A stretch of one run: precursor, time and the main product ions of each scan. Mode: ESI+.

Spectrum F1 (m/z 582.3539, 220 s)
| m/z | rel. int. |
|---|---|
| 196.129 | 67 |
| 222.952 | 71 |
| 249.147 | 62 |
| 287.177 | 81 |
| 309.190 | 64 |
| 353.224 | 64 |
| 384.738 | 62 |
| 497.392 | 69 |
| 507.177 | 71 |
| 525.253 | 72 |
| 537.261 | 64 |
| 573.933 | 78 |
| 580.344 | 67 |
| 580.838 | 100 |

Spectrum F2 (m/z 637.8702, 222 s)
| m/z | rel. int. |
|---|---|
| 111.079 | 36 |
| 223.096 | 39 |
| 254.141 | 41 |
| 309.123 | 35 |
| 399.228 | 42 |
| 448.769 | 38 |
| 512.506 | 37 |
| 583.369 | 38 |
| 625.562 | 47 |
| 627.883 | 36 |
| 634.884 | 100 |
| 635.393 | 59 |
| 635.893 | 94 |
| 637.879 | 91 |

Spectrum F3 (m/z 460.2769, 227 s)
| m/z | rel. int. |
|---|---|
| 124.080 | 29 |
| 133.086 | 48 |
| 138.035 | 33 |
| 177.113 | 100 |
| 189.059 | 27 |
| 199.128 | 45 |
| 210.111 | 29 |
| 221.138 | 62 |
| 243.152 | 32 |
| 254.132 | 28 |
| 298.166 | 27 |
| 323.184 | 28 |
| 375.203 | 32 |
| 447.278 | 30 |

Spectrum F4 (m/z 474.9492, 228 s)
| m/z | rel. int. |
|---|---|
| 133.085 | 36 |
| 155.102 | 50 |
| 177.113 | 89 |
| 199.126 | 46 |
| 200.126 | 27 |
| 221.136 | 88 |
| 243.151 | 100 |
| 265.164 | 72 |
| 271.162 | 28 |
| 314.860 | 29 |
| 338.864 | 29 |
| 364.111 | 29 |
| 416.274 | 28 |
| 469.267 | 29 |

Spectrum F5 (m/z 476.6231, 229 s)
| m/z | rel. int. |
|---|---|
| 102.071 | 36 |
| 155.096 | 40 |
| 177.115 | 100 |
| 199.125 | 86 |
| 199.148 | 35 |
| 221.138 | 47 |
| 243.153 | 61 |
| 280.178 | 35 |
| 350.293 | 35 |
| 355.238 | 36 |
| 394.653 | 35 |
| 405.768 | 36 |
| 471.261 | 35 |
| 474.251 | 39 |

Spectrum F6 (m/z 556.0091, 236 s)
| m/z | rel. int. |
|---|---|
| 133.090 | 57 |
| 177.114 | 49 |
| 188.109 | 43 |
| 199.123 | 57 |
| 210.113 | 56 |
| 221.142 | 100 |
| 232.127 | 35 |
| 277.165 | 35 |
| 301.843 | 36 |
| 344.873 | 36 |
| 394.218 | 42 |
| 462.284 | 41 |
| 543.993 | 39 |
| 554.004 | 35 |

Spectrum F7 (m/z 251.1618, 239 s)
| m/z | rel. int. |
|---|---|
| 105.002 | 20 |
| 132.969 | 20 |
| 134.987 | 30 |
| 139.073 | 27 |
| 158.960 | 23 |
| 169.975 | 29 |
| 193.051 | 23 |
| 205.015 | 18 |
| 209.032 | 20 |
| 211.031 | 23 |
| 233.154 | 28 |
| 249.113 | 18 |
| 249.135 | 17 |
| 251.164 | 100 |

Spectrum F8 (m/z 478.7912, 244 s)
| m/z | rel. int. |
|---|---|
| 124.081 | 100 |
| 155.104 | 41 |
| 177.109 | 52 |
| 221.143 | 91 |
| 231.132 | 41 |
| 236.151 | 54 |
| 243.150 | 61 |
| 250.809 | 43 |
| 332.201 | 63 |
| 338.861 | 44 |
| 357.323 | 47 |
| 373.228 | 45 |
| 387.976 | 42 |
| 472.286 | 58 |

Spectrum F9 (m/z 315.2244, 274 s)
| m/z | rel. int. |
|---|---|
| 128.981 | 54 |
| 173.006 | 38 |
| 177.956 | 51 |
| 210.886 | 45 |
| 230.898 | 53 |
| 239.246 | 43 |
| 251.101 | 45 |
| 255.978 | 45 |
| 258.125 | 52 |
| 260.979 | 100 |
| 291.098 | 47 |
| 295.228 | 41 |
| 313.202 | 47 |
| 313.251 | 52 |

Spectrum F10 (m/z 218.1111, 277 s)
| m/z | rel. int. |
|---|---|
| 114.988 | 95 |
| 119.905 | 88 |
| 128.983 | 75 |
| 136.922 | 63 |
| 160.970 | 60 |
| 161.094 | 55 |
| 163.075 | 85 |
| 174.935 | 70 |
| 174.993 | 65 |
| 179.105 | 62 |
| 186.067 | 100 |
| 187.078 | 67 |
| 206.107 | 93 |
| 209.164 | 62 |

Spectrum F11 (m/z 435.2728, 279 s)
| m/z | rel. int. |
|---|---|
| 122.059 | 22 |
| 129.053 | 23 |
| 187.151 | 20 |
| 244.800 | 21 |
| 296.967 | 24 |
| 323.220 | 21 |
| 328.017 | 20 |
| 361.234 | 21 |
| 371.872 | 24 |
| 394.075 | 21 |
| 415.246 | 22 |
| 433.261 | 24 |
| 433.404 | 28 |
| 435.275 | 100 |

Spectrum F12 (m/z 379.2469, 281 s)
| m/z | rel. int. |
|---|---|
| 182.063 | 92 |
| 199.052 | 83 |
| 222.981 | 70 |
| 251.083 | 61 |
| 265.146 | 62 |
| 297.081 | 94 |
| 313.206 | 66 |
| 315.015 | 61 |
| 319.150 | 62 |
| 324.172 | 100 |
| 326.059 | 69 |
| 333.130 | 86 |
| 338.190 | 88 |
| 340.111 | 75 |

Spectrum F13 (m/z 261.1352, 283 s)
| m/z | rel. int. |
|---|---|
| 183.988 | 47 |
| 212.861 | 43 |
| 214.969 | 61 |
| 219.043 | 47 |
| 219.934 | 45 |
| 220.132 | 48 |
| 222.013 | 43 |
| 243.227 | 66 |
| 244.177 | 60 |
| 259.079 | 36 |
| 259.120 | 57 |
| 259.251 | 100 |

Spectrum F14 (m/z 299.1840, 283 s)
| m/z | rel. int. |
|---|---|
| 100.897 | 6 |
| 139.143 | 7 |
| 162.963 | 7 |
| 172.094 | 8 |
| 197.164 | 6 |
| 214.010 | 7 |
| 227.032 | 7 |
| 237.887 | 9 |
| 239.080 | 7 |
| 240.233 | 17 |
| 253.114 | 8 |
| 257.253 | 26 |
| 275.252 | 10 |
| 299.182 | 100 |

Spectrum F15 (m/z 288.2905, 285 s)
| m/z | rel. int. |
|---|---|
| 117.113 | 14 |
| 146.125 | 14 |
| 164.885 | 19 |
| 190.133 | 12 |
| 231.113 | 14 |
| 241.223 | 15 |
| 243.103 | 15 |
| 253.146 | 14 |
| 269.796 | 17 |
| 271.197 | 13 |
| 273.210 | 14 |
| 277.115 | 16 |
| 286.294 | 33 |
| 288.291 | 100 |

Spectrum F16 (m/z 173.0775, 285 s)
| m/z | rel. int. |
|---|---|
| 96.943 | 42 |
| 113.023 | 46 |
| 114.092 | 48 |
| 115.042 | 58 |
| 115.963 | 42 |
| 124.947 | 43 |
| 130.009 | 46 |
| 130.962 | 43 |
| 148.077 | 44 |
| 153.073 | 57 |
| 154.020 | 55 |
| 155.062 | 43 |
| 158.115 | 51 |
| 173.081 | 100 |

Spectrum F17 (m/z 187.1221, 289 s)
| m/z | rel. int. |
|---|---|
| 90.031 | 47 |
| 103.954 | 38 |
| 105.932 | 32 |
| 116.953 | 36 |
| 139.982 | 37 |
| 142.000 | 33 |
| 152.931 | 30 |
| 156.064 | 57 |
| 163.117 | 38 |
| 168.996 | 40 |
| 169.122 | 35 |
| 170.125 | 36 |
| 175.190 | 42 |
| 187.121 | 100 |

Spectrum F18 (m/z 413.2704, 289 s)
| m/z | rel. int. |
|---|---|
| 182.931 | 14 |
| 204.992 | 9 |
| 260.073 | 12 |
| 279.881 | 10 |
| 285.277 | 10 |
| 304.928 | 9 |
| 323.037 | 10 |
| 324.232 | 13 |
| 342.139 | 12 |
| 350.058 | 9 |
| 378.238 | 10 |
| 396.278 | 12 |
| 397.222 | 10 |
| 413.266 | 100 |

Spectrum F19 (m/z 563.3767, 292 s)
| m/z | rel. int. |
|---|---|
| 132.036 | 78 |
| 146.093 | 88 |
| 217.262 | 83 |
| 220.929 | 88 |
| 247.162 | 98 |
| 255.227 | 80 |
| 280.171 | 97 |
| 310.257 | 88 |
| 322.175 | 73 |
| 406.934 | 75 |
| 416.395 | 100 |
| 422.124 | 75 |
| 526.511 | 83 |
| 526.813 | 78 |

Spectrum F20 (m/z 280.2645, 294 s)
| m/z | rel. int. |
|---|---|
| 143.968 | 45 |
| 149.027 | 67 |
| 196.029 | 41 |
| 201.053 | 38 |
| 220.941 | 48 |
| 225.117 | 43 |
| 229.006 | 47 |
| 249.961 | 54 |
| 251.105 | 39 |
| 259.057 | 46 |
| 259.085 | 51 |
| 263.163 | 47 |
| 278.181 | 49 |
| 280.266 | 100 |

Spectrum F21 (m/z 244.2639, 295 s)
| m/z | rel. int. |
|---|---|
| 116.960 | 10 |
| 123.092 | 10 |
| 168.089 | 8 |
| 175.006 | 9 |
| 176.999 | 8 |
| 179.020 | 11 |
| 183.155 | 12 |
| 185.034 | 10 |
| 202.133 | 9 |
| 202.181 | 4 |
| 212.151 | 3 |
| 222.224 | 8 |
| 237.115 | 14 |
| 244.263 | 100 |

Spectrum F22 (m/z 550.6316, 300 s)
| m/z | rel. int. |
|---|---|
| 115.962 | 24 |
| 265.168 | 24 |
| 325.865 | 29 |
| 389.141 | 25 |
| 442.966 | 28 |
| 506.137 | 26 |
| 508.996 | 25 |
| 517.999 | 26 |
| 526.987 | 35 |
| 537.971 | 28 |
| 538.499 | 50 |
| 548.393 | 26 |
| 548.645 | 26 |
| 550.624 | 100 |

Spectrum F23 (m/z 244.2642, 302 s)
| m/z | rel. int. |
|---|---|
| 80.013 | 12 |
| 113.968 | 9 |
| 143.100 | 7 |
| 169.125 | 7 |
| 171.087 | 7 |
| 182.990 | 7 |
| 183.095 | 6 |
| 187.010 | 5 |
| 189.133 | 9 |
| 196.983 | 11 |
| 211.065 | 8 |
| 226.999 | 7 |
| 227.170 | 6 |
| 244.265 | 100 |

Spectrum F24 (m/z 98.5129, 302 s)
| m/z | rel. int. |
|---|---|
| 83.022 | 4 |
| 89.510 | 100 |
| 90.511 | 38 |

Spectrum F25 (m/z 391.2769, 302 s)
| m/z | rel. int. |
|---|---|
| 149.025 | 100 |
| 208.923 | 33 |
| 221.104 | 38 |
| 227.122 | 40 |
| 257.087 | 35 |
| 261.162 | 39 |
| 266.070 | 42 |
| 279.145 | 37 |
| 285.139 | 33 |
| 309.210 | 34 |
| 311.161 | 36 |
| 347.179 | 36 |
| 350.200 | 33 |
| 354.080 | 42 |

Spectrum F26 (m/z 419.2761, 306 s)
| m/z | rel. int. |
|---|---|
| 118.992 | 58 |
| 149.094 | 72 |
| 217.085 | 72 |
| 236.165 | 58 |
| 249.153 | 100 |
| 293.115 | 67 |
| 326.041 | 82 |
| 338.234 | 58 |
| 351.411 | 87 |
| 355.996 | 69 |
| 368.086 | 60 |
| 382.157 | 63 |
| 405.298 | 86 |
| 416.346 | 68 |

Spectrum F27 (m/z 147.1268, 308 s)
| m/z | rel. int. |
|---|---|
| 93.095 | 84 |
| 104.005 | 76 |
| 105.955 | 85 |
| 109.074 | 100 |
| 121.975 | 76 |
| 123.973 | 71 |
| 129.110 | 87 |
| 130.015 | 80 |
| 131.961 | 67 |
| 132.068 | 78 |
| 133.083 | 73 |
| 133.963 | 100 |
| 141.136 | 67 |
| 144.984 | 73 |

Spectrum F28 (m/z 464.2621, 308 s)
| m/z | rel. int. |
|---|---|
| 161.944 | 51 |
| 279.163 | 53 |
| 297.166 | 49 |
| 316.058 | 59 |
| 355.200 | 49 |
| 365.140 | 52 |
| 371.127 | 57 |
| 375.187 | 58 |
| 396.184 | 60 |
| 407.955 | 56 |
| 425.955 | 48 |
| 430.275 | 48 |
| 458.236 | 52 |
| 461.289 | 100 |

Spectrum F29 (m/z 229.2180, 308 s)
| m/z | rel. int. |
|---|---|
| 100.935 | 83 |
| 109.110 | 83 |
| 115.959 | 70 |
| 118.963 | 81 |
| 131.089 | 64 |
| 168.055 | 69 |
| 178.961 | 83 |
| 186.954 | 100 |
| 187.111 | 63 |
| 189.125 | 69 |
| 207.071 | 78 |
| 209.075 | 69 |
| 227.050 | 67 |
| 227.159 | 64 |

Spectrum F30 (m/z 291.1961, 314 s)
| m/z | rel. int. |
|---|---|
| 144.103 | 40 |
| 146.113 | 38 |
| 160.134 | 100 |
| 205.916 | 48 |
| 207.008 | 37 |
| 209.945 | 42 |
| 211.019 | 47 |
| 212.980 | 43 |
| 220.959 | 51 |
| 223.168 | 39 |
| 250.131 | 40 |
| 251.969 | 46 |
| 289.135 | 42 |
| 289.234 | 37 |

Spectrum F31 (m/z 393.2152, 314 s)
| m/z | rel. int. |
|---|---|
| 125.094 | 46 |
| 149.026 | 100 |
| 168.102 | 61 |
| 275.081 | 48 |
| 279.157 | 52 |
| 330.169 | 63 |
| 346.845 | 54 |
| 347.175 | 77 |
| 352.187 | 68 |
| 362.328 | 48 |
| 363.112 | 57 |
| 365.148 | 62 |
| 370.218 | 47 |
| 384.776 | 56 |

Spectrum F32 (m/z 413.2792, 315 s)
| m/z | rel. int. |
|---|---|
| 147.103 | 81 |
| 159.037 | 81 |
| 173.077 | 96 |
| 188.890 | 81 |
| 189.089 | 88 |
| 223.127 | 79 |
| 268.800 | 100 |
| 287.045 | 86 |
| 305.206 | 81 |
| 309.928 | 98 |
| 321.019 | 79 |
| 360.331 | 100 |
| 372.993 | 98 |
| 411.367 | 83 |

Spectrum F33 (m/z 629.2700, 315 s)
| m/z | rel. int. |
|---|---|
| 242.111 | 74 |
| 299.063 | 65 |
| 302.161 | 76 |
| 314.958 | 75 |
| 334.162 | 66 |
| 336.217 | 74 |
| 341.242 | 60 |
| 413.120 | 62 |
| 414.262 | 59 |
| 537.523 | 100 |
| 566.690 | 72 |
| 579.304 | 69 |
| 592.817 | 62 |
| 626.318 | 62 |

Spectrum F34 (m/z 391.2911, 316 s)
| m/z | rel. int. |
|---|---|
| 86.899 | 32 |
| 149.027 | 100 |
| 268.256 | 64 |
| 269.270 | 32 |
| 300.938 | 40 |
| 308.112 | 46 |
| 312.153 | 34 |
| 335.299 | 32 |
| 345.146 | 49 |
| 352.202 | 35 |
| 357.823 | 42 |
| 370.196 | 35 |
| 385.034 | 31 |
| 389.244 | 36 |

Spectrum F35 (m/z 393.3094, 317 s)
| m/z | rel. int. |
|---|---|
| 126.053 | 7 |
| 149.024 | 12 |
| 167.042 | 5 |
| 208.810 | 5 |
| 215.883 | 6 |
| 268.260 | 14 |
| 290.235 | 5 |
| 302.127 | 5 |
| 311.158 | 5 |
| 317.992 | 6 |
| 329.185 | 5 |
| 330.172 | 5 |
| 372.148 | 5 |
| 393.308 | 100 |

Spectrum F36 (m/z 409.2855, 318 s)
| m/z | rel. int. |
|---|---|
| 121.065 | 43 |
| 166.101 | 54 |
| 176.145 | 42 |
| 177.060 | 52 |
| 195.138 | 61 |
| 223.936 | 52 |
| 287.196 | 41 |
| 308.140 | 49 |
| 330.093 | 55 |
| 341.232 | 100 |
| 361.064 | 63 |
| 380.828 | 53 |
| 403.158 | 95 |
| 406.762 | 60 |

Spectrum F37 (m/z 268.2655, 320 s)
| m/z | rel. int. |
|---|---|
| 115.959 | 59 |
| 135.123 | 47 |
| 138.035 | 54 |
| 178.079 | 46 |
| 179.998 | 43 |
| 188.059 | 49 |
| 198.054 | 63 |
| 215.182 | 42 |
| 227.092 | 62 |
| 229.109 | 46 |
| 234.895 | 39 |
| 236.083 | 18 |
| 236.107 | 77 |
| 268.264 | 100 |

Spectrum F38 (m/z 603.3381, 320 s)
| m/z | rel. int. |
|---|---|
| 125.101 | 37 |
| 165.130 | 32 |
| 197.111 | 38 |
| 227.129 | 100 |
| 369.071 | 32 |
| 397.222 | 43 |
| 406.489 | 32 |
| 415.228 | 93 |
| 431.444 | 40 |
| 511.276 | 30 |
| 567.323 | 87 |
| 585.319 | 68 |
| 586.327 | 49 |
| 587.103 | 30 |

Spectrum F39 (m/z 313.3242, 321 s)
| m/z | rel. int. |
|---|---|
| 163.004 | 15 |
| 168.998 | 15 |
| 211.201 | 15 |
| 253.215 | 16 |
| 268.263 | 37 |
| 269.266 | 26 |
| 279.186 | 15 |
| 279.246 | 16 |
| 280.901 | 16 |
| 281.138 | 21 |
| 295.224 | 15 |
| 310.903 | 15 |
| 311.217 | 16 |
| 313.320 | 100 |

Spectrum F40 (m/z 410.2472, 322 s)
| m/z | rel. int. |
|---|---|
| 153.014 | 81 |
| 190.125 | 90 |
| 275.045 | 75 |
| 308.172 | 77 |
| 311.219 | 84 |
| 331.983 | 98 |
| 349.950 | 100 |
| 362.021 | 82 |
| 370.216 | 82 |
| 382.659 | 88 |
| 385.217 | 97 |
| 387.929 | 77 |
| 395.202 | 95 |
| 407.257 | 79 |

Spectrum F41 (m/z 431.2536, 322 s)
| m/z | rel. int. |
|---|---|
| 121.074 | 42 |
| 211.968 | 46 |
| 216.928 | 46 |
| 216.955 | 39 |
| 222.931 | 40 |
| 251.076 | 60 |
| 335.119 | 43 |
| 348.147 | 45 |
| 350.159 | 52 |
| 386.046 | 44 |
| 386.398 | 43 |
| 403.134 | 40 |
| 411.193 | 47 |
| 429.319 | 100 |

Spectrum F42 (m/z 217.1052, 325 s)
| m/z | rel. int. |
|---|---|
| 113.992 | 5 |
| 122.011 | 12 |
| 169.193 | 10 |
| 174.031 | 5 |
| 176.968 | 10 |
| 177.962 | 14 |
| 180.146 | 4 |
| 197.111 | 10 |
| 215.083 | 8 |
| 215.147 | 8 |
| 217.104 | 100 |

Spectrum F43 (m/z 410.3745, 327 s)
| m/z | rel. int. |
|---|---|
| 91.061 | 29 |
| 111.079 | 33 |
| 128.151 | 34 |
| 189.048 | 27 |
| 200.943 | 25 |
| 201.991 | 28 |
| 280.221 | 27 |
| 350.408 | 26 |
| 352.942 | 27 |
| 361.087 | 26 |
| 393.189 | 42 |
| 403.226 | 27 |
| 408.273 | 30 |
| 410.370 | 100 |

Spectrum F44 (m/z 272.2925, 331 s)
| m/z | rel. int. |
|---|---|
| 117.997 | 48 |
| 123.011 | 65 |
| 144.867 | 48 |
| 150.836 | 68 |
| 159.115 | 75 |
| 210.964 | 51 |
| 239.228 | 74 |
| 246.853 | 54 |
| 250.963 | 88 |
| 254.271 | 100 |
| 257.241 | 51 |
| 270.310 | 60 |

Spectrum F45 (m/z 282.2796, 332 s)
| m/z | rel. int. |
|---|---|
| 106.028 | 23 |
| 131.993 | 22 |
| 139.110 | 30 |
| 141.126 | 29 |
| 154.985 | 24 |
| 167.108 | 28 |
| 216.925 | 31 |
| 222.195 | 24 |
| 241.885 | 21 |
| 252.102 | 35 |
| 263.241 | 25 |
| 264.275 | 16 |
| 280.188 | 29 |
| 282.283 | 100 |

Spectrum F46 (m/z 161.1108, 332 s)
| m/z | rel. int. |
|---|---|
| 96.941 | 29 |
| 97.970 | 19 |
| 112.904 | 39 |
| 135.969 | 17 |
| 137.990 | 24 |
| 141.093 | 35 |
| 141.967 | 31 |
| 146.087 | 100 |
| 147.084 | 33 |
| 159.123 | 32 |
| 161.108 | 49 |

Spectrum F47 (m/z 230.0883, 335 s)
| m/z | rel. int. |
|---|---|
| 105.039 | 47 |
| 113.964 | 58 |
| 117.935 | 55 |
| 123.132 | 62 |
| 128.986 | 48 |
| 151.038 | 53 |
| 177.039 | 52 |
| 190.963 | 62 |
| 198.124 | 47 |
| 200.972 | 60 |
| 209.933 | 48 |
| 213.116 | 45 |
| 228.274 | 45 |
| 230.087 | 100 |

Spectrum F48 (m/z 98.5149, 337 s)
| m/z | rel. int. |
|---|---|
| 89.508 | 62 |
| 90.008 | 52 |
| 98.514 | 100 |

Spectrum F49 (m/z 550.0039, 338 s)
| m/z | rel. int. |
|---|---|
| 175.992 | 60 |
| 199.131 | 53 |
| 215.065 | 49 |
| 276.767 | 49 |
| 289.105 | 59 |
| 351.203 | 48 |
| 502.183 | 55 |
| 523.621 | 47 |
| 527.970 | 52 |
| 534.138 | 52 |
| 537.012 | 63 |
| 539.003 | 100 |
| 539.496 | 54 |
| 547.308 | 48 |

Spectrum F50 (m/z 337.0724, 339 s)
| m/z | rel. int. |
|---|---|
| 153.145 | 28 |
| 171.129 | 20 |
| 178.972 | 27 |
| 209.133 | 29 |
| 211.028 | 21 |
| 247.735 | 21 |
| 249.870 | 29 |
| 286.105 | 26 |
| 295.135 | 29 |
| 299.073 | 21 |
| 318.216 | 26 |
| 335.130 | 28 |
| 335.203 | 31 |
| 337.076 | 100 |

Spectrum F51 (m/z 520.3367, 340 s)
| m/z | rel. int. |
|---|---|
| 169.019 | 43 |
| 184.074 | 100 |
| 209.876 | 33 |
| 233.163 | 37 |
| 257.937 | 33 |
| 271.335 | 34 |
| 293.037 | 35 |
| 376.997 | 39 |
| 470.069 | 50 |
| 501.340 | 40 |
| 510.364 | 39 |
| 517.333 | 39 |
| 518.316 | 34 |
| 518.347 | 83 |

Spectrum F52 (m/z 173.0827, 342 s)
| m/z | rel. int. |
|---|---|
| 90.903 | 22 |
| 100.087 | 34 |
| 115.040 | 29 |
| 128.981 | 22 |
| 130.015 | 32 |
| 130.971 | 25 |
| 131.928 | 38 |
| 133.925 | 29 |
| 134.036 | 26 |
| 145.071 | 26 |
| 158.117 | 24 |
| 160.053 | 27 |
| 169.053 | 22 |
| 173.082 | 100 |

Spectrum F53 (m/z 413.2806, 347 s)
| m/z | rel. int. |
|---|---|
| 109.108 | 89 |
| 131.975 | 78 |
| 149.145 | 100 |
| 197.131 | 78 |
| 243.969 | 74 |
| 278.133 | 89 |
| 278.864 | 98 |
| 302.113 | 85 |
| 334.195 | 80 |
| 347.227 | 76 |
| 352.079 | 87 |
| 358.173 | 82 |
| 375.030 | 82 |
| 411.290 | 83 |

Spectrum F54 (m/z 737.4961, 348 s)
| m/z | rel. int. |
|---|---|
| 221.134 | 43 |
| 249.022 | 42 |
| 250.862 | 53 |
| 317.209 | 45 |
| 349.210 | 45 |
| 361.189 | 46 |
| 397.302 | 50 |
| 431.238 | 51 |
| 495.773 | 54 |
| 518.330 | 56 |
| 594.136 | 47 |
| 706.194 | 43 |
| 735.461 | 55 |
| 737.504 | 100 |

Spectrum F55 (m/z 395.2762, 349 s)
| m/z | rel. int. |
|---|---|
| 150.031 | 52 |
| 167.108 | 47 |
| 199.089 | 51 |
| 215.057 | 58 |
| 220.927 | 51 |
| 239.871 | 48 |
| 270.968 | 46 |
| 279.925 | 44 |
| 309.150 | 60 |
| 311.174 | 44 |
| 329.174 | 71 |
| 352.191 | 100 |
| 354.080 | 52 |
| 393.205 | 81 |

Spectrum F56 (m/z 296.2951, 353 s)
| m/z | rel. int. |
|---|---|
| 158.984 | 11 |
| 160.137 | 12 |
| 211.106 | 9 |
| 230.905 | 10 |
| 239.231 | 9 |
| 251.095 | 12 |
| 257.246 | 29 |
| 258.249 | 11 |
| 276.268 | 11 |
| 279.225 | 11 |
| 294.097 | 10 |
| 294.211 | 13 |
| 294.258 | 10 |
| 296.292 | 100 |

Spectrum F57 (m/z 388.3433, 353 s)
| m/z | rel. int. |
|---|---|
| 147.084 | 17 |
| 149.024 | 48 |
| 244.041 | 18 |
| 262.134 | 22 |
| 269.246 | 47 |
| 271.254 | 16 |
| 279.160 | 16 |
| 301.221 | 17 |
| 306.128 | 21 |
| 309.183 | 26 |
| 327.128 | 16 |
| 342.950 | 18 |
| 359.138 | 17 |
| 388.340 | 100 |

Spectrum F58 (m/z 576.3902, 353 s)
| m/z | rel. int. |
|---|---|
| 177.116 | 67 |
| 294.077 | 55 |
| 309.228 | 56 |
| 314.944 | 67 |
| 329.201 | 88 |
| 332.037 | 62 |
| 393.164 | 67 |
| 438.767 | 66 |
| 441.238 | 54 |
| 461.296 | 55 |
| 550.642 | 76 |
| 573.308 | 60 |
| 573.897 | 100 |
| 576.385 | 71 |

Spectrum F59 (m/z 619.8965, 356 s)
| m/z | rel. int. |
|---|---|
| 149.062 | 84 |
| 172.104 | 81 |
| 198.113 | 81 |
| 199.125 | 84 |
| 250.053 | 93 |
| 258.043 | 98 |
| 307.143 | 88 |
| 326.326 | 83 |
| 338.110 | 98 |
| 437.172 | 86 |
| 497.760 | 79 |
| 582.350 | 97 |
| 584.383 | 100 |
| 617.885 | 98 |

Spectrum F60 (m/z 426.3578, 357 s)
| m/z | rel. int. |
|---|---|
| 136.919 | 23 |
| 187.931 | 24 |
| 189.024 | 26 |
| 260.253 | 25 |
| 307.268 | 25 |
| 312.133 | 26 |
| 324.324 | 23 |
| 379.963 | 23 |
| 386.211 | 22 |
| 401.171 | 24 |
| 409.251 | 23 |
| 410.834 | 28 |
| 424.329 | 22 |
| 426.360 | 100 |

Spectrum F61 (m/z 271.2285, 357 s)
| m/z | rel. int. |
|---|---|
| 131.003 | 46 |
| 140.105 | 44 |
| 143.122 | 56 |
| 151.145 | 68 |
| 169.986 | 40 |
| 190.164 | 47 |
| 207.759 | 50 |
| 228.149 | 52 |
| 235.208 | 49 |
| 253.217 | 100 |
| 254.192 | 65 |
| 263.974 | 50 |
| 269.210 | 75 |
| 271.230 | 48 |

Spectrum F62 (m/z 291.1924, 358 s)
| m/z | rel. int. |
|---|---|
| 96.100 | 40 |
| 123.081 | 36 |
| 140.105 | 51 |
| 159.967 | 44 |
| 160.134 | 100 |
| 173.140 | 34 |
| 189.043 | 41 |
| 227.954 | 45 |
| 232.738 | 44 |
| 249.081 | 51 |
| 251.073 | 47 |
| 253.032 | 37 |
| 275.224 | 34 |
| 289.130 | 37 |

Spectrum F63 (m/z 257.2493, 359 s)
| m/z | rel. int. |
|---|---|
| 92.091 | 38 |
| 123.119 | 25 |
| 131.107 | 20 |
| 166.899 | 24 |
| 213.181 | 22 |
| 215.027 | 33 |
| 219.212 | 21 |
| 239.237 | 22 |
| 240.189 | 22 |
| 241.087 | 27 |
| 242.114 | 25 |
| 255.119 | 29 |
| 255.157 | 28 |
| 257.249 | 100 |

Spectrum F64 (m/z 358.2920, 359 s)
| m/z | rel. int. |
|---|---|
| 156.042 | 16 |
| 173.908 | 14 |
| 182.042 | 20 |
| 214.057 | 16 |
| 229.037 | 13 |
| 238.222 | 22 |
| 252.966 | 15 |
| 298.280 | 14 |
| 310.016 | 17 |
| 318.032 | 14 |
| 321.205 | 14 |
| 323.123 | 22 |
| 356.210 | 15 |
| 358.295 | 100 |

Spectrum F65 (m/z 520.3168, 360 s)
| m/z | rel. int. |
|---|---|
| 155.101 | 75 |
| 177.111 | 72 |
| 260.115 | 76 |
| 290.118 | 75 |
| 316.373 | 100 |
| 317.219 | 76 |
| 364.650 | 79 |
| 379.191 | 75 |
| 400.896 | 82 |
| 472.177 | 72 |
| 482.036 | 75 |
| 496.744 | 79 |
| 517.347 | 82 |
| 518.358 | 84 |

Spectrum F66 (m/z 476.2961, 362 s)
| m/z | rel. int. |
|---|---|
| 121.045 | 27 |
| 188.100 | 30 |
| 217.069 | 24 |
| 248.902 | 26 |
| 251.130 | 24 |
| 313.114 | 24 |
| 351.119 | 23 |
| 352.132 | 30 |
| 361.242 | 25 |
| 369.144 | 22 |
| 375.268 | 23 |
| 414.287 | 23 |
| 474.303 | 27 |
| 476.289 | 100 |

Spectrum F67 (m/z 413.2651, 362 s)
| m/z | rel. int. |
|---|---|
| 114.090 | 20 |
| 115.089 | 18 |
| 160.098 | 18 |
| 251.193 | 20 |
| 295.264 | 30 |
| 333.744 | 18 |
| 354.676 | 23 |
| 368.140 | 20 |
| 371.170 | 23 |
| 393.073 | 20 |
| 394.139 | 22 |
| 410.262 | 37 |
| 411.347 | 26 |
| 413.264 | 100 |

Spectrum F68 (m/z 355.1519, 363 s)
| m/z | rel. int. |
|---|---|
| 163.159 | 9 |
| 216.926 | 11 |
| 229.037 | 8 |
| 266.035 | 9 |
| 312.013 | 8 |
| 313.178 | 14 |
| 313.282 | 15 |
| 320.777 | 9 |
| 323.288 | 12 |
| 338.339 | 16 |
| 339.337 | 9 |
| 343.957 | 8 |
| 348.709 | 8 |
| 355.152 | 100 |

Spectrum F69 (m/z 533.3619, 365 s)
| m/z | rel. int. |
|---|---|
| 124.079 | 18 |
| 155.087 | 22 |
| 165.077 | 18 |
| 212.128 | 19 |
| 260.905 | 18 |
| 298.070 | 23 |
| 319.265 | 19 |
| 365.057 | 19 |
| 458.177 | 22 |
| 519.885 | 22 |
| 524.310 | 19 |
| 529.156 | 26 |
| 531.361 | 21 |
| 533.363 | 100 |

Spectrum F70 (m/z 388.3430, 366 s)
| m/z | rel. int. |
|---|---|
| 91.055 | 21 |
| 123.968 | 23 |
| 137.104 | 24 |
| 149.023 | 48 |
| 150.114 | 28 |
| 217.107 | 25 |
| 279.157 | 21 |
| 306.902 | 25 |
| 307.031 | 24 |
| 332.219 | 21 |
| 349.173 | 36 |
| 367.152 | 28 |
| 386.270 | 25 |
| 388.338 | 100 |

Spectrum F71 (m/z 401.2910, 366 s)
| m/z | rel. int. |
|---|---|
| 109.108 | 40 |
| 124.088 | 42 |
| 173.040 | 39 |
| 179.962 | 48 |
| 185.896 | 40 |
| 221.108 | 41 |
| 283.264 | 80 |
| 296.288 | 100 |
| 307.216 | 45 |
| 361.216 | 45 |
| 363.208 | 51 |
| 369.279 | 38 |
| 399.361 | 44 |
| 401.287 | 74 |

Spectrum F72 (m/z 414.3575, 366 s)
| m/z | rel. int. |
|---|---|
| 136.114 | 37 |
| 148.114 | 29 |
| 166.091 | 34 |
| 238.223 | 40 |
| 263.057 | 40 |
| 266.905 | 30 |
| 277.921 | 34 |
| 299.146 | 29 |
| 301.140 | 53 |
| 313.692 | 39 |
| 336.915 | 40 |
| 353.235 | 37 |
| 354.744 | 35 |
| 414.355 | 100 |

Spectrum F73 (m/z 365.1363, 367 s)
| m/z | rel. int. |
|---|---|
| 177.941 | 12 |
| 197.084 | 12 |
| 201.014 | 11 |
| 227.843 | 12 |
| 236.108 | 14 |
| 305.095 | 17 |
| 308.155 | 17 |
| 329.186 | 15 |
| 331.914 | 10 |
| 343.194 | 11 |
| 345.280 | 13 |
| 346.712 | 14 |
| 363.250 | 10 |
| 365.135 | 100 |

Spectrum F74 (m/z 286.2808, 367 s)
| m/z | rel. int. |
|---|---|
| 112.113 | 81 |
| 131.108 | 50 |
| 137.059 | 58 |
| 147.113 | 64 |
| 152.005 | 72 |
| 166.052 | 74 |
| 194.974 | 47 |
| 219.209 | 61 |
| 222.112 | 100 |
| 236.891 | 66 |
| 241.084 | 70 |
| 257.931 | 76 |
| 269.127 | 54 |
| 284.323 | 96 |

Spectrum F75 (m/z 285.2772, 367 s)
| m/z | rel. int. |
|---|---|
| 85.943 | 20 |
| 123.119 | 17 |
| 128.070 | 16 |
| 136.819 | 18 |
| 182.910 | 11 |
| 205.971 | 10 |
| 229.196 | 15 |
| 248.896 | 12 |
| 265.247 | 14 |
| 267.227 | 17 |
| 269.072 | 21 |
| 270.919 | 18 |
| 283.251 | 15 |
| 285.280 | 100 |

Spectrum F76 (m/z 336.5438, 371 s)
| m/z | rel. int. |
|---|---|
| 107.086 | 47 |
| 107.967 | 59 |
| 178.021 | 64 |
| 259.150 | 57 |
| 272.005 | 100 |
| 278.027 | 54 |
| 290.105 | 53 |
| 294.026 | 47 |
| 303.007 | 61 |
| 310.163 | 71 |
| 315.026 | 56 |
| 324.040 | 59 |
| 325.029 | 49 |
| 326.053 | 54 |

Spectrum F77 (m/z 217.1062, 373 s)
| m/z | rel. int. |
|---|---|
| 105.033 | 11 |
| 113.966 | 14 |
| 130.157 | 10 |
| 132.011 | 11 |
| 132.967 | 10 |
| 136.931 | 12 |
| 144.961 | 8 |
| 145.998 | 2 |
| 193.195 | 9 |
| 195.945 | 10 |
| 197.137 | 2 |
| 210.857 | 5 |
| 215.060 | 8 |
| 217.106 | 100 |

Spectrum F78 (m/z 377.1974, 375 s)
| m/z | rel. int. |
|---|---|
| 148.054 | 21 |
| 252.150 | 21 |
| 272.008 | 32 |
| 297.238 | 100 |
| 298.242 | 29 |
| 325.033 | 24 |
| 336.174 | 23 |
| 344.042 | 24 |
| 354.062 | 25 |
| 357.210 | 23 |
| 375.130 | 23 |
| 375.207 | 21 |
| 375.245 | 26 |
| 375.323 | 24 |

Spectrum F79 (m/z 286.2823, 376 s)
| m/z | rel. int. |
|---|---|
| 109.103 | 40 |
| 113.063 | 38 |
| 115.080 | 45 |
| 153.093 | 36 |
| 169.123 | 40 |
| 193.998 | 51 |
| 196.975 | 44 |
| 212.145 | 51 |
| 215.194 | 37 |
| 225.987 | 58 |
| 255.072 | 57 |
| 263.002 | 49 |
| 284.341 | 100 |
| 286.286 | 41 |

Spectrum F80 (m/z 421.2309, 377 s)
| m/z | rel. int. |
|---|---|
| 116.966 | 14 |
| 125.061 | 16 |
| 128.965 | 15 |
| 171.069 | 15 |
| 203.051 | 17 |
| 313.209 | 15 |
| 339.193 | 14 |
| 345.195 | 17 |
| 353.100 | 17 |
| 358.208 | 19 |
| 402.739 | 15 |
| 411.258 | 20 |
| 419.398 | 14 |
| 421.230 | 100 |

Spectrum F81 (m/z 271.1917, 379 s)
| m/z | rel. int. |
|---|---|
| 99.049 | 16 |
| 113.057 | 10 |
| 141.065 | 12 |
| 163.811 | 12 |
| 165.128 | 12 |
| 167.144 | 11 |
| 194.966 | 13 |
| 207.172 | 11 |
| 212.990 | 11 |
| 244.265 | 12 |
| 252.178 | 11 |
| 267.758 | 10 |
| 269.215 | 12 |
| 271.191 | 100 |

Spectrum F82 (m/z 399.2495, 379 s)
| m/z | rel. int. |
|---|---|
| 120.989 | 36 |
| 123.121 | 41 |
| 242.074 | 44 |
| 257.225 | 46 |
| 259.086 | 44 |
| 283.267 | 100 |
| 299.166 | 65 |
| 300.180 | 41 |
| 307.066 | 39 |
| 319.286 | 39 |
| 339.180 | 43 |
| 359.188 | 38 |
| 397.306 | 43 |
| 399.247 | 55 |

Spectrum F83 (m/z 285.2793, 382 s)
| m/z | rel. int. |
|---|---|
| 103.078 | 63 |
| 109.103 | 57 |
| 123.163 | 47 |
| 132.007 | 48 |
| 159.140 | 32 |
| 194.872 | 50 |
| 202.000 | 43 |
| 215.191 | 40 |
| 237.216 | 46 |
| 244.134 | 32 |
| 250.018 | 32 |
| 261.999 | 42 |
| 272.172 | 56 |
| 285.276 | 100 |

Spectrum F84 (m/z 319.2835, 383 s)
| m/z | rel. int. |
|---|---|
| 170.123 | 81 |
| 248.118 | 73 |
| 258.158 | 69 |
| 264.965 | 90 |
| 276.119 | 73 |
| 277.175 | 95 |
| 279.263 | 69 |
| 280.132 | 81 |
| 280.241 | 90 |
| 288.081 | 100 |
| 288.994 | 78 |
| 303.141 | 76 |
| 312.164 | 73 |
| 319.282 | 81 |

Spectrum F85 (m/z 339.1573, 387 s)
| m/z | rel. int. |
|---|---|
| 96.943 | 34 |
| 135.121 | 43 |
| 142.944 | 39 |
| 185.015 | 37 |
| 199.036 | 31 |
| 217.788 | 37 |
| 236.056 | 36 |
| 245.149 | 32 |
| 268.214 | 36 |
| 298.131 | 30 |
| 301.140 | 35 |
| 324.366 | 35 |
| 325.176 | 30 |
| 339.159 | 100 |

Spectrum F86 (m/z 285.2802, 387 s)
| m/z | rel. int. |
|---|---|
| 103.082 | 100 |
| 121.102 | 72 |
| 125.134 | 70 |
| 129.094 | 68 |
| 131.003 | 93 |
| 139.112 | 68 |
| 153.130 | 67 |
| 159.135 | 70 |
| 173.153 | 63 |
| 183.096 | 67 |
| 240.238 | 98 |
| 282.920 | 93 |
| 283.221 | 84 |
| 285.277 | 77 |

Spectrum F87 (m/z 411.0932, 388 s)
| m/z | rel. int. |
|---|---|
| 129.968 | 13 |
| 132.911 | 13 |
| 223.068 | 14 |
| 255.123 | 15 |
| 280.102 | 14 |
| 288.946 | 12 |
| 294.036 | 15 |
| 323.224 | 12 |
| 324.137 | 12 |
| 337.050 | 12 |
| 363.303 | 12 |
| 371.164 | 31 |
| 393.377 | 15 |
| 411.094 | 100 |

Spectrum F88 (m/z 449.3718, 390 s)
| m/z | rel. int. |
|---|---|
| 177.058 | 17 |
| 179.020 | 18 |
| 267.110 | 16 |
| 297.325 | 16 |
| 311.163 | 23 |
| 323.223 | 17 |
| 324.321 | 37 |
| 326.337 | 18 |
| 346.312 | 17 |
| 406.093 | 21 |
| 427.239 | 23 |
| 446.307 | 20 |
| 447.245 | 17 |
| 449.374 | 100 |

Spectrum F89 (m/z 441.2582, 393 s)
| m/z | rel. int. |
|---|---|
| 125.148 | 53 |
| 310.977 | 38 |
| 337.203 | 36 |
| 338.417 | 37 |
| 341.323 | 66 |
| 344.138 | 45 |
| 352.169 | 44 |
| 379.106 | 39 |
| 384.203 | 36 |
| 397.207 | 45 |
| 419.283 | 52 |
| 439.261 | 62 |
| 439.302 | 55 |
| 441.259 | 100 |

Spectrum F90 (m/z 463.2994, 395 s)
| m/z | rel. int. |
|---|---|
| 108.972 | 21 |
| 138.927 | 22 |
| 173.077 | 22 |
| 193.120 | 23 |
| 199.016 | 26 |
| 244.147 | 27 |
| 322.251 | 23 |
| 324.222 | 24 |
| 381.223 | 35 |
| 384.218 | 22 |
| 398.250 | 22 |
| 408.699 | 26 |
| 443.242 | 27 |
| 463.301 | 100 |

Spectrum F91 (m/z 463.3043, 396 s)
| m/z | rel. int. |
|---|---|
| 152.997 | 15 |
| 178.994 | 16 |
| 232.131 | 17 |
| 257.863 | 11 |
| 279.063 | 13 |
| 293.149 | 16 |
| 377.196 | 12 |
| 423.155 | 14 |
| 430.296 | 13 |
| 443.213 | 13 |
| 444.257 | 14 |
| 444.303 | 11 |
| 451.129 | 12 |
| 463.304 | 100 |

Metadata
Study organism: Homo sapiens
MS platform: maXis
Preparation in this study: Moist swabs (50% ethanol), extracted in ethanol-water (1:1); reverse-phase C18 LC, ESI positive, Bruker maXis Impact MS/MS.
Study: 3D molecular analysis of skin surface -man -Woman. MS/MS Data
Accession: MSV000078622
